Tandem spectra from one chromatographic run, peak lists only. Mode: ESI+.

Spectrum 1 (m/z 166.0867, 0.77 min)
103.056 100.00
119.069 24.61
120.083 43.97
120.115 5.51

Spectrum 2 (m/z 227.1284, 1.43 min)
114.053 15.89
151.072 42.50
165.087 100.00
166.092 17.83
195.100 20.28
197.114 5.25

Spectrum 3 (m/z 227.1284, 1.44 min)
151.070 44.65
163.070 26.81
165.086 100.00
165.119 6.38
209.124 46.95

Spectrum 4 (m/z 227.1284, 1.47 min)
123.063 4.44
151.071 76.17
151.104 7.80
165.088 100.00
165.125 7.04
210.113 13.26

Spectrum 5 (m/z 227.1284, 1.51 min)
151.074 55.18
165.089 100.00
195.098 29.44

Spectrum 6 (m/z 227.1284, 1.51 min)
114.091 42.87
114.110 7.14
136.112 8.22
143.080 9.68
151.074 97.17
152.070 18.49
165.089 100.00
181.129 8.19
208.973 4.74
227.132 14.17

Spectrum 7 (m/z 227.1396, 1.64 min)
151.075 13.16
151.106 1.77
153.135 8.53
165.092 9.72
182.115 4.54
197.116 11.30
210.107 10.13
227.142 100.00

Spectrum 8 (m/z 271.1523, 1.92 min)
163.069 6.11
165.090 75.29
166.087 12.26
195.099 100.00
195.175 4.49
196.104 12.02

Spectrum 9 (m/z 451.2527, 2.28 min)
117.057 14.62
176.152 7.32
176.167 4.22
177.091 100.00
178.086 12.84
179.943 4.32
206.046 4.32
207.101 61.87
209.113 58.64
209.159 4.89
249.176 9.18
252.860 4.32
253.142 38.92
253.185 4.10
266.097 13.53
279.121 8.14
283.151 54.44
311.150 46.44
311.200 4.60
312.149 4.88
355.186 11.35

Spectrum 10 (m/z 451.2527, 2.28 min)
163.073 34.16
177.088 100.00
177.130 4.70
178.092 16.67
207.092 6.08
209.115 4.70
233.114 6.59
253.137 10.89
279.118 8.40

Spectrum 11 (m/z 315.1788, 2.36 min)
163.073 100.00
163.122 5.36
164.069 7.35
177.063 9.42
177.087 50.29
178.080 6.90
239.125 16.02
253.136 8.98

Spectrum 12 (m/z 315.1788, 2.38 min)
163.074 59.91
163.104 7.35
177.090 28.15
207.100 29.42
209.112 49.29
209.154 6.30
239.126 100.00
285.168 7.79

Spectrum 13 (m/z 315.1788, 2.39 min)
136.062 47.49
163.070 100.00
177.440 15.38

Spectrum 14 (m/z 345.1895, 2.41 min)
163.073 100.00
177.086 88.33
177.941 6.38
195.097 4.84
207.099 42.19
239.130 10.98
253.139 6.24
269.135 23.63

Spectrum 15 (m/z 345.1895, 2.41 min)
162.058 4.11
163.075 36.18
164.071 6.64
177.089 100.00
207.097 13.67

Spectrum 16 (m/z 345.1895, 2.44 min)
162.829 5.74
163.070 87.11
163.117 6.81
163.206 5.28
177.092 100.00
177.199 4.89
178.001 7.42
178.015 4.82
207.099 19.17
253.141 8.93
254.153 6.95

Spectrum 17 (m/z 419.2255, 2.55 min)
177.086 13.40
195.095 41.16
195.125 8.23
207.100 23.24
225.118 37.06
235.091 56.84
249.110 19.14
279.118 100.00
311.152 41.75
312.145 32.03
312.199 5.25
353.924 8.70
355.178 54.10
355.268 10.36
356.176 17.55
357.190 22.39
357.210 10.45
387.199 96.39
388.170 11.22

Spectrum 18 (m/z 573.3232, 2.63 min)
207.091 15.05
223.124 5.27
271.144 10.39
283.151 28.00
284.156 6.13
313.278 8.78
315.179 100.00
316.183 12.83
477.239 12.83
478.231 4.26
509.293 4.78
541.301 24.10
541.651 5.91
541.744 5.09
542.294 17.82

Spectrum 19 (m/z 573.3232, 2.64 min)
195.095 7.27
207.098 41.92
208.098 11.29
251.831 6.77
252.102 4.92
271.145 12.02
283.088 5.01
283.152 100.00
284.155 12.99
315.179 24.23
433.240 5.18

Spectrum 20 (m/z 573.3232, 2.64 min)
151.069 4.59
163.073 23.58
165.088 11.61
177.091 23.65
207.099 100.00
207.156 4.94
208.101 15.03
253.142 6.37
283.159 7.81

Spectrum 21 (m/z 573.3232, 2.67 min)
158.093 33.52
163.071 10.36
177.088 9.98
195.096 20.74
207.091 11.69
207.111 6.44
227.126 10.08
239.124 15.26
283.101 7.40
283.153 100.00
284.152 8.03
285.163 10.28
315.176 8.30
433.207 11.80
447.187 7.75

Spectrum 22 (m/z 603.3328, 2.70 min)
118.091 7.60
172.109 11.90
195.092 23.73
195.124 6.06
207.767 8.72
239.129 30.30
269.142 4.77
270.138 22.83
283.150 53.52
285.167 26.66
313.961 11.36
315.179 90.38
315.871 9.04
345.187 37.72
345.230 4.55
438.131 8.07
477.243 13.24
477.356 5.06
509.272 35.38
509.317 6.63
539.286 55.47
539.378 6.58
540.292 4.05
544.465 13.51
571.308 100.00
572.308 41.65
572.750 7.57

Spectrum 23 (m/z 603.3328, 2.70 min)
207.096 13.16
225.110 14.23
239.122 11.65
257.131 12.27
269.136 29.79
283.153 100.00
283.264 4.61
284.147 13.26
315.183 43.04
359.207 6.23
431.196 9.45
477.239 6.24
539.278 8.41

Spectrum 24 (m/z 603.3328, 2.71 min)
163.072 31.25
176.145 9.59
177.088 100.00
177.158 5.43
195.101 10.44
197.241 8.34
207.101 76.76
239.124 22.60
239.144 10.18
253.141 19.82
434.120 10.13
434.135 7.97

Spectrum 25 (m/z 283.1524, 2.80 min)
177.090 100.00
178.090 6.31
207.074 10.44
207.102 75.68
253.139 9.77

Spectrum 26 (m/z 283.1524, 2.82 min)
177.088 100.00
177.125 4.61
178.072 9.99
206.221 12.20
207.061 13.01
207.096 82.23
207.146 5.42
253.136 6.79

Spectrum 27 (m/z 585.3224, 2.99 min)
120.978 3.19
165.085 16.75
283.879 6.02
284.155 22.69
285.170 7.45
357.024 3.10
359.199 17.07
483.817 2.48
526.593 27.39
526.639 5.00
551.467 4.14
553.292 1.89
580.517 6.03
585.326 100.00

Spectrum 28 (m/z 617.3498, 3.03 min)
207.107 10.39
239.124 31.15
269.767 9.27
271.156 17.69
273.062 5.85
283.983 6.20
285.867 4.22
315.178 19.47
315.190 19.59
347.205 20.13
391.702 4.57
452.360 7.78
477.212 31.84
500.950 5.84
553.276 35.42
555.293 18.35
555.324 5.94
556.034 12.35
563.993 7.14
585.316 100.00
585.372 8.46
585.492 11.76
585.599 9.20
586.333 41.60
586.383 7.14

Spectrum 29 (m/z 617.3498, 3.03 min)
163.077 34.42
163.104 17.22
165.088 27.76
195.100 29.22
207.101 18.76
239.122 45.90
241.143 41.99
269.131 30.35
271.153 66.36
271.202 8.20
283.153 100.00
284.154 37.65
284.187 10.44
286.336 10.52
314.085 8.21
316.272 14.01
359.220 27.73
359.257 12.24
359.441 12.30
442.497 4.08
585.327 43.51
585.902 20.65
586.240 4.09
588.382 4.95

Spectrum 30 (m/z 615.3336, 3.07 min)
180.924 5.80
184.163 6.70
194.853 9.75
207.097 22.38
225.103 73.68
225.147 5.28
239.123 100.00
244.785 10.81
271.154 22.56
283.145 58.94
301.145 22.49
315.382 6.71
317.114 8.34
359.282 11.22
387.280 4.14
389.213 14.93
475.237 9.96
478.232 35.94
482.432 6.68
551.281 11.98
553.301 28.32
553.818 5.80
556.692 26.42
586.355 12.88
598.196 9.11
615.333 93.55

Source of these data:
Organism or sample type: Salinispora cortesiana
MS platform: 6520 Quadrupole Time-of-Flight LC/MS
Sample: strain: CNY_202; setting: isolation site: Sea of Cortez; extract: ethyl acetate; time: day 7; medium: A1 medium
Project: Salinispora chemotyping project
